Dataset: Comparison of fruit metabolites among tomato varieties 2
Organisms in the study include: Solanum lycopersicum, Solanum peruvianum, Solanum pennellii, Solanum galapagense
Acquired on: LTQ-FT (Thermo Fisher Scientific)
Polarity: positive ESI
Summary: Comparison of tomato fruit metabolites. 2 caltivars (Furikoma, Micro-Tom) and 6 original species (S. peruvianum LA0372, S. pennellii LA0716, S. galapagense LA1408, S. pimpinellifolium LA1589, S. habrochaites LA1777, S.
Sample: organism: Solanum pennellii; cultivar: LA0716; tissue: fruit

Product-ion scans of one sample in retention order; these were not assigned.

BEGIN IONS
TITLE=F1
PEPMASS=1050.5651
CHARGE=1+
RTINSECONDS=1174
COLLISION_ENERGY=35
414.3929 61
432.3500 26
576.4498 35
1032.4297 999
END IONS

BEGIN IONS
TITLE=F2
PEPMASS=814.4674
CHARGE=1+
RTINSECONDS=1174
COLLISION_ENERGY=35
574.4054 88
592.4817 71
634.2803 42
652.4765 25
754.3957 999
END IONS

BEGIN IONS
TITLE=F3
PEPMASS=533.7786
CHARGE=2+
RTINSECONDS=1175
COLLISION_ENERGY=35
241.1324 105
302.0493 89
324.6550 102
360.3079 117
369.2444 118
370.9986 143
387.2063 999
399.6761 89
404.4648 121
448.2519 76
466.8834 103
484.8593 108
488.2846 322
497.5239 252
505.1813 80
515.1711 310
516.0244 213
591.8174 104
592.7194 273
597.2567 156
674.9023 108
888.6592 79
END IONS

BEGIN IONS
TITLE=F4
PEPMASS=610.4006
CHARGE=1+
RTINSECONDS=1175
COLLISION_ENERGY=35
174.1431 26
195.1380 164
196.1319 39
224.1223 24
236.1644 50
237.2417 52
365.1580 56
366.2864 131
368.3110 34
369.2807 96
397.2603 444
398.2501 999
399.2709 27
435.2023 34
436.1444 53
437.2135 134
448.2474 455
449.2220 960
450.2894 81
578.2379 402
592.3824 77
593.2939 57
END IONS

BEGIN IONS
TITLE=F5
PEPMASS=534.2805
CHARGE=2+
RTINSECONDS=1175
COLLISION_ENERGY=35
284.0977 29
308.1866 39
352.2078 37
369.2374 58
387.2344 999
405.1920 35
488.3141 22
516.2520 151
624.4649 31
626.3360 23
630.4693 30
1030.5305 36
END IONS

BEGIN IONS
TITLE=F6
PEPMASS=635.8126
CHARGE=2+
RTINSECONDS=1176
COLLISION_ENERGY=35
221.1581 335
222.2552 206
397.3572 180
415.3889 190
472.5405 210
474.3589 240
521.3170 204
527.3848 199
536.2656 999
537.0161 516
545.1319 384
545.8519 234
554.3307 290
555.1942 409
564.4802 336
576.4421 265
603.3492 173
614.9301 372
617.2162 648
618.3696 477
619.2550 205
684.8979 172
END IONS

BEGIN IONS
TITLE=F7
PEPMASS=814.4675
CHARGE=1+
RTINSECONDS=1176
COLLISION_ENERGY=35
574.3500 83
592.3803 78
634.3618 35
652.4386 23
754.3685 999
END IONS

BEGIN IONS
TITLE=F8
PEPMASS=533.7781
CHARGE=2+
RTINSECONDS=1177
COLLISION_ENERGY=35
295.2286 80
341.0024 225
360.2794 83
371.0341 85
378.8715 109
384.0529 115
387.1296 999
402.0742 101
421.9772 77
452.3214 126
478.8697 124
488.2484 152
497.9899 76
507.0582 98
516.2201 372
524.4975 92
525.2567 89
557.1602 75
572.7319 76
590.0559 77
592.2353 327
639.1348 97
END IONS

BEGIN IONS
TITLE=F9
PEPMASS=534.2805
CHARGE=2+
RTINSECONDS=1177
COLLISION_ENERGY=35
266.0718 20
284.1888 71
308.1995 24
369.2230 51
372.3040 29
387.2755 999
405.0793 39
419.7768 26
452.8955 30
480.2618 29
488.0688 27
498.3727 24
503.5681 22
516.1503 126
517.1896 38
525.0124 25
592.5016 21
638.1716 22
END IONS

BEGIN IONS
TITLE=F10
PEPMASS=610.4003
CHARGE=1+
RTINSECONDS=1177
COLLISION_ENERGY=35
195.0397 124
196.1448 44
236.0868 50
237.2610 49
365.3508 67
366.2626 92
368.2817 46
369.2587 98
397.2401 392
398.2499 950
434.3973 25
436.2557 51
437.3053 100
448.2253 357
449.2390 999
450.2892 55
561.3184 28
577.8011 58
578.4091 289
592.3188 79
593.3314 41
END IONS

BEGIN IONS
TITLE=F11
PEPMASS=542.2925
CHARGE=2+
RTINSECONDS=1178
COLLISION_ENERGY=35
247.3718 317
439.2490 211
475.6108 271
476.6038 344
485.6595 197
487.6526 320
488.5792 461
498.1870 232
511.9873 490
515.4556 327
520.5607 235
523.4789 321
524.3189 516
525.3314 342
528.1668 242
533.3954 345
593.8832 296
595.2438 569
737.0914 360
737.7723 999
836.2566 380
933.4133 343
END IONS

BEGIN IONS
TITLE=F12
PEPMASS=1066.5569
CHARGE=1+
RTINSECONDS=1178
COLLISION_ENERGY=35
412.3617 91
416.1710 53
429.2452 77
430.3600 131
444.3083 22
591.3804 26
592.4398 160
603.6517 24
608.4995 45
610.3237 103
740.3478 27
886.6708 28
904.4883 42
916.4260 39
934.4240 74
1020.4602 45
1030.5427 30
1048.4729 999
END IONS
